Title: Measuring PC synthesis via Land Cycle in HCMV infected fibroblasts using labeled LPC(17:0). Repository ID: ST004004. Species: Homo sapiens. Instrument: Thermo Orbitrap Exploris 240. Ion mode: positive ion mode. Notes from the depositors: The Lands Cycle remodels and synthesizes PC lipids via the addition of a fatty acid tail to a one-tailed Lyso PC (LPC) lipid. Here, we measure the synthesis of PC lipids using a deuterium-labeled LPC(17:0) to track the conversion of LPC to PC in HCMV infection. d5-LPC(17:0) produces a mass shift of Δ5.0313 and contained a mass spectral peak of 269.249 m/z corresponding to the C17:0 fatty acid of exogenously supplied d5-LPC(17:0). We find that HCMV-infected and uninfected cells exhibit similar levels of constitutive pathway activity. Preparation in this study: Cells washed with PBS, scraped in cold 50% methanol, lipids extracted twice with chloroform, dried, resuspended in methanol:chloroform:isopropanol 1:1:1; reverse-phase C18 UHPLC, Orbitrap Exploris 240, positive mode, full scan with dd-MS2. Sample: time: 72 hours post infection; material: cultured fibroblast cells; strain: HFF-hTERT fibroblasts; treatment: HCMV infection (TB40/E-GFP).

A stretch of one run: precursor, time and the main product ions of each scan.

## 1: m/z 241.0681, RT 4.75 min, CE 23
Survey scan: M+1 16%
m/z & RA \\
86.9340 & 9 \\
129.0750 & 10 \\
241.0681 & 100 \\

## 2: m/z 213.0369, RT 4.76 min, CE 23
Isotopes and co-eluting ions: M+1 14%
m/z & RA \\
51.0278 & 52 \\
51.9494 & 56 \\
96.9108 & 52 \\
97.8678 & 57 \\
202.0894 & 100 \\

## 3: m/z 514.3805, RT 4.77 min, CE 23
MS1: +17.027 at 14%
m/z & RA \\
104.1070 & 7 \\
184.0733 & 100 \\
497.3737 & 4 \\
514.3802 & 13 \\

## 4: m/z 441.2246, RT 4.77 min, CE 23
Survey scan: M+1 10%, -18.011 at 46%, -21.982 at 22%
m/z & RA \\
61.0770 & 1 \\
133.8769 & 2 \\
150.0885 & 1 \\
204.9005 & 1 \\
370.8043 & 1 \\
441.2243 & 100 \\

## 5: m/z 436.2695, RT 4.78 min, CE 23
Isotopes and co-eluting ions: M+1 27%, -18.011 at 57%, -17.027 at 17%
m/z & RA \\
55.9862 & 94 \\
68.0560 & 93 \\
224.0552 & 100 \\

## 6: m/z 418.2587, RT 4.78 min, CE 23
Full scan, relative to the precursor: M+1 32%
m/z & RA \\
103.1035 & 46 \\
107.1182 & 38 \\
128.1236 & 49 \\
152.0706 & 100 \\
228.9678 & 65 \\
233.0739 & 48 \\

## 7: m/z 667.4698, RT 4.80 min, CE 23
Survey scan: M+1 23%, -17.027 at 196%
m/z & RA \\
118.1040 & 2 \\
124.1619 & 2 \\
128.1079 & 2 \\
184.0733 & 100 \\
202.0893 & 5 \\
228.9626 & 3 \\
239.1980 & 2 \\
456.1462 & 2 \\
608.3558 & 3 \\
667.4737 & 32 \\

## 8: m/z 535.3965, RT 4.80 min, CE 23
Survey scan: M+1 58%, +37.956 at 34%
m/z & RA \\
184.0736 & 3 \\
209.1175 & 3 \\
370.9763 & 2 \\
493.2549 & 2 \\
535.3966 & 100 \\

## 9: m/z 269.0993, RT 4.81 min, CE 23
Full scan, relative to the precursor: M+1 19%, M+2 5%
m/z & RA \\
269.0992 & 100 \\

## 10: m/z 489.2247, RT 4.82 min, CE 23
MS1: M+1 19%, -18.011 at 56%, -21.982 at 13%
m/z & RA \\
109.0423 & 2 \\
202.0894 & 4 \\
237.0820 & 2 \\
369.0059 & 3 \\
400.9830 & 3 \\
418.9922 & 2 \\
489.2251 & 100 \\

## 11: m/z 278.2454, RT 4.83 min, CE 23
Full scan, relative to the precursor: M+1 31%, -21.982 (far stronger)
m/z & RA \\
85.0079 & 12 \\
166.0861 & 18 \\
182.1066 & 11 \\
219.7584 & 11 \\
227.0811 & 11 \\
228.9638 & 19 \\
278.2432 & 100 \\

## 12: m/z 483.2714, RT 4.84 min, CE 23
m/z & RA \\
88.9784 & 88 \\
98.9648 & 77 \\
159.9177 & 94 \\
228.9599 & 100 \\
405.9573 & 89 \\

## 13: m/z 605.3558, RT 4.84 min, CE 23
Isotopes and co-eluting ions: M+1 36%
m/z & RA \\
88.9782 & 11 \\
104.1071 & 24 \\
152.0941 & 9 \\
202.0894 & 23 \\
261.0695 & 11 \\
267.1131 & 34 \\
395.1403 & 10 \\
478.2960 & 19 \\
502.2398 & 11 \\
518.0358 & 12 \\
537.3690 & 100 \\

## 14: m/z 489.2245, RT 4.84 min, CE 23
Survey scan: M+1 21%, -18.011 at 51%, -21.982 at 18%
m/z & RA \\
69.0316 & 5 \\
241.8378 & 4 \\
429.2387 & 22 \\
447.2481 & 100 \\

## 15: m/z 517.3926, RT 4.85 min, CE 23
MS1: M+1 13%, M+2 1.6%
m/z & RA \\
69.9681 & 5 \\
92.9656 & 5 \\
104.1070 & 100 \\
105.1103 & 41 \\
133.8283 & 4 \\
184.0733 & 62 \\
185.0770 & 37 \\
186.0774 & 31 \\
187.0811 & 10 \\
228.9695 & 8 \\
337.4137 & 6 \\
377.3054 & 25 \\
425.1347 & 5 \\
498.3814 & 7 \\
500.3853 & 43 \\
517.3937 & 11 \\

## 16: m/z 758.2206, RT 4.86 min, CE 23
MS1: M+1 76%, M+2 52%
m/z & RA \\
104.1071 & 7 \\
149.0450 & 12 \\
167.0554 & 7 \\
184.0737 & 8 \\
202.8770 & 5 \\
221.0846 & 19 \\
225.0122 & 5 \\
225.0432 & 15 \\
228.9646 & 9 \\
239.0947 & 19 \\
268.3093 & 5 \\
281.0507 & 35 \\
295.1040 & 14 \\
299.0616 & 100 \\
308.2521 & 5 \\
313.2950 & 5 \\
341.0172 & 11 \\
355.0695 & 48 \\
359.0280 & 40 \\
377.0737 & 5 \\
415.0355 & 42 \\
429.0883 & 52 \\
475.0014 & 7 \\
503.1075 & 53 \\
564.7834 & 6 \\
594.7924 & 5 \\

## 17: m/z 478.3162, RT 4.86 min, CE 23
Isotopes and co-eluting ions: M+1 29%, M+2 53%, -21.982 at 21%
m/z & RA \\
98.9273 & 27 \\
103.1255 & 21 \\
133.0928 & 27 \\
146.9818 & 100 \\
228.9689 & 32 \\
232.2006 & 27 \\
332.3207 & 66 \\

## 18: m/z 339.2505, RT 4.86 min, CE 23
m/z & RA \\
83.0855 & 4 \\
97.1014 & 2 \\
102.8496 & 3 \\
228.9696 & 6 \\
322.3203 & 3 \\
339.2506 & 100 \\

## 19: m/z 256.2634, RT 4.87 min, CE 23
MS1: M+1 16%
m/z & RA \\
256.2632 & 100 \\

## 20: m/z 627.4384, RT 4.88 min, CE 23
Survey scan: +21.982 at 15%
m/z & RA \\
86.0965 & 3 \\
104.1070 & 2 \\
138.0636 & 3 \\
184.0733 & 100 \\
228.9707 & 2 \\
347.1184 & 2 \\
563.3633 & 5 \\
627.4383 & 64 \\

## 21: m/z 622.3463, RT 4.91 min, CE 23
m/z & RA \\
104.1071 & 4 \\
184.0734 & 100 \\
267.1138 & 5 \\
478.2972 & 3 \\
518.2208 & 5 \\
519.2252 & 10 \\
537.3687 & 14 \\

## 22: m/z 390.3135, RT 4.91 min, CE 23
m/z & RA \\
93.9939 & 87 \\
117.9510 & 100 \\
177.8524 & 97 \\
208.8160 & 86 \\
212.7750 & 79 \\
236.1983 & 93 \\
278.8140 & 99 \\
330.8558 & 86 \\

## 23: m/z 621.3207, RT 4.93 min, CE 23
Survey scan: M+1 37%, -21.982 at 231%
m/z & RA \\
81.0387 & 3 \\
83.9447 & 4 \\
86.0966 & 6 \\
184.0730 & 22 \\
220.8925 & 4 \\
258.3029 & 3 \\
267.1126 & 34 \\
273.8430 & 4 \\
290.0085 & 6 \\
426.0250 & 3 \\
514.2585 & 7 \\
518.2207 & 100 \\
542.8906 & 4 \\
621.3194 & 57 \\

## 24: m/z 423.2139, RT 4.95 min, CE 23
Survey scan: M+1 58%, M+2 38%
m/z & RA \\
78.9352 & 2 \\
141.0895 & 2 \\
154.9536 & 2 \\
155.1212 & 2 \\
214.2321 & 2 \\
235.0918 & 2 \\
264.0799 & 2 \\
423.2138 & 100 \\

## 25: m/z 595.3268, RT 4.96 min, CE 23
m/z & RA \\
70.9084 & 6 \\
73.8951 & 6 \\
104.1069 & 28 \\
117.9012 & 5 \\
184.0736 & 14 \\
377.4110 & 5 \\
385.6750 & 6 \\
478.2950 & 17 \\
537.3672 & 100 \\

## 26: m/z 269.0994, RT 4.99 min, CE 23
m/z & RA \\
55.9765 & 1 \\
93.9729 & 1 \\
228.9710 & 1 \\
269.0993 & 100 \\

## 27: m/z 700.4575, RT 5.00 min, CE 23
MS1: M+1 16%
m/z & RA \\
184.0733 & 13 \\
202.0894 & 3 \\
219.1748 & 4 \\
228.9677 & 3 \\
293.1189 & 9 \\
441.1715 & 19 \\
458.1859 & 5 \\
459.1822 & 100 \\
700.4526 & 17 \\

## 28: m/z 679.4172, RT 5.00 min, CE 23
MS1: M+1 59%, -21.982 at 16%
m/z & RA \\
87.0279 & 1 \\
104.1070 & 1 \\
132.9239 & 1 \\
184.0732 & 8 \\
184.0829 & 1 \\
185.0770 & 1 \\
355.0102 & 1 \\
386.8320 & 1 \\
460.5042 & 1 \\
576.1794 & 1 \\
646.5135 & 1 \\
657.8882 & 1 \\
679.4161 & 100 \\

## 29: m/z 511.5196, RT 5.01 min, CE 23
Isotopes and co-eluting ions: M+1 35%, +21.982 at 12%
m/z & RA \\
66.9729 & 7 \\
104.1069 & 93 \\
105.1104 & 15 \\
119.9387 & 6 \\
184.0732 & 100 \\
185.0767 & 21 \\
228.9610 & 7 \\
231.2757 & 5 \\
242.1476 & 5 \\
391.3202 & 14 \\
410.9995 & 6 \\
493.3498 & 35 \\

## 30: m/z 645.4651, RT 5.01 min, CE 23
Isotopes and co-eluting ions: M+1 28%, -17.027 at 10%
m/z & RA \\
157.0760 & 20 \\
177.1119 & 100 \\
184.0741 & 24 \\
199.1254 & 46 \\
221.1389 & 74 \\
307.2603 & 20 \\
577.3035 & 32 \\
580.2001 & 23 \\

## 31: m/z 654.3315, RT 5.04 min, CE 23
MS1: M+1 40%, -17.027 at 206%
m/z & RA \\
95.9238 & 8 \\
104.9669 & 7 \\
184.0734 & 100 \\
184.1958 & 7 \\
184.8914 & 8 \\
185.0774 & 10 \\
228.9634 & 16 \\
470.9026 & 11 \\
482.7913 & 8 \\
595.2344 & 8 \\

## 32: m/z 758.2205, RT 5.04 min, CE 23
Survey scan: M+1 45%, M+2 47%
m/z & RA \\
160.8783 & 4 \\
202.0892 & 9 \\
221.0848 & 15 \\
225.0444 & 7 \\
228.9611 & 7 \\
239.0953 & 7 \\
281.0504 & 34 \\
283.2627 & 19 \\
295.1030 & 9 \\
299.0616 & 70 \\
341.0175 & 9 \\
355.0697 & 42 \\
359.0296 & 14 \\
369.1226 & 5 \\
399.9617 & 4 \\
415.0377 & 23 \\
429.0884 & 68 \\
434.1349 & 4 \\
503.1074 & 100 \\
539.3772 & 5 \\
741.5372 & 7 \\
758.2226 & 50 \\

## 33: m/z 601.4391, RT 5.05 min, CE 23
m/z & RA \\
133.0857 & 100 \\
167.9795 & 13 \\
177.1122 & 54 \\
199.1254 & 27 \\
202.0894 & 26 \\
221.1386 & 38 \\
265.1653 & 13 \\
287.8777 & 12 \\
323.1869 & 13 \\

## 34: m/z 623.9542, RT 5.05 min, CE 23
m/z & RA \\
133.0857 & 54 \\
148.1381 & 9 \\
177.1122 & 29 \\
184.0735 & 100 \\
185.0772 & 19 \\
199.1253 & 12 \\
202.0891 & 19 \\
221.1387 & 24 \\
228.9713 & 10 \\
277.7384 & 9 \\
313.3105 & 10 \\
476.1147 & 9 \\
589.2361 & 10 \\
614.3402 & 9 \\

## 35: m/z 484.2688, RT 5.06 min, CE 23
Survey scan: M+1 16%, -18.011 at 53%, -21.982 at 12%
m/z & RA \\
82.0698 & 9 \\
93.1316 & 9 \\
228.9660 & 11 \\
233.9766 & 10 \\
301.1014 & 9 \\
484.2742 & 100 \\

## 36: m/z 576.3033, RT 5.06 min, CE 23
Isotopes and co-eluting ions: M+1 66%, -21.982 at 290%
m/z & RA \\
71.9436 & 1 \\
85.9179 & 1 \\
117.8541 & 1 \\
167.9795 & 2 \\
184.0727 & 3 \\
210.9861 & 1 \\
376.8931 & 1 \\
421.6670 & 1 \\
450.3749 & 1 \\
515.2523 & 2 \\
576.3035 & 100 \\

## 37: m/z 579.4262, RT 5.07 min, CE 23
m/z & RA \\
133.0855 & 100 \\
177.1124 & 32 \\
184.0735 & 32 \\
199.1251 & 29 \\
221.1387 & 68 \\
272.0786 & 18 \\
439.0616 & 19 \\

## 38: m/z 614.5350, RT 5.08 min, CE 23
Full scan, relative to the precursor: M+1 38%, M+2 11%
m/z & RA \\
89.0597 & 78 \\
102.1348 & 41 \\
113.8884 & 42 \\
133.0859 & 82 \\
177.1122 & 74 \\
184.0733 & 100 \\
228.9642 & 93 \\
238.2322 & 46 \\
371.7956 & 50 \\

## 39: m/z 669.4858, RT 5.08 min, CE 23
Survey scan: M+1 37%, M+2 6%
m/z & RA \\
184.0733 & 100 \\
669.4855 & 47 \\

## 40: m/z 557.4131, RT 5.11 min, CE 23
m/z & RA \\
133.0862 & 72 \\
166.8884 & 35 \\
167.9671 & 40 \\
177.1124 & 62 \\
184.0737 & 100 \\
221.1390 & 52 \\
260.9674 & 35 \\
292.0719 & 36 \\
325.8362 & 37 \\
327.7377 & 35 \\
